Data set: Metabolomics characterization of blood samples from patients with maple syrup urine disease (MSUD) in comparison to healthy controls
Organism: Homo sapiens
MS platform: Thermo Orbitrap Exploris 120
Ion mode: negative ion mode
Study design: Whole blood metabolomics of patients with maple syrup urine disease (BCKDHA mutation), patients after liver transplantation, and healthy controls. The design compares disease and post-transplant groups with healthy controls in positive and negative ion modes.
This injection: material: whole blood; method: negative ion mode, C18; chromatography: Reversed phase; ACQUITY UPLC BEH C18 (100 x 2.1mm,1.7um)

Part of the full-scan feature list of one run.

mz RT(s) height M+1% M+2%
645.2843 185 3.5e5 38 -
257.8190 186 2.4e6 - -
382.1001 186 2.0e6 16 -
226.9656 186 6.8e5 - -
371.1931 186 3.6e5 - -
102.9558 186 1.4e6 - -
251.1036 186 3.6e5 - -
92.9269 186 1.5e6 - -
163.8966 186 4.6e5 - -
203.8438 187 3.3e5 - -
216.9368 187 6.1e5 16 -
862.3803 187 4.0e5 44 -
114.9876 187 3.0e5 - -
145.0497 188 6.1e5 - -
80.9738 188 1.5e6 - -
149.9496 188 7.6e5 11 9
142.9144 188 5.1e5 - -
415.2307 188 3.0e6 18 4
140.9171 188 2.0e6 - -
278.1145 189 8.1e5 13 -
264.9273 189 5.2e5 - -
252.9012 189 6.7e5 - -
150.9461 189 2.6e6 10 -
96.9685 189 2.0e6 - -
91.0183 189 6.9e5 - -
146.9696 189 5.2e5 - -
175.9680 190 5.7e5 - -
110.9250 190 5.1e5 - -
157.9074 190 3.7e5 - -
122.9510 190 3.3e5 - -
255.8220 190 2.5e6 - -
272.9589 190 1.0e6 - -
254.8983 190 6.3e5 27 -
128.8912 190 5.7e5 16 -
155.9103 190 5.1e5 - -
360.1410 190 3.8e5 - -
182.9294 190 3.0e5 - -
92.9269 190 1.6e6 - -
259.8161 190 8.6e5 - -
165.9391 190 5.5e5 - -
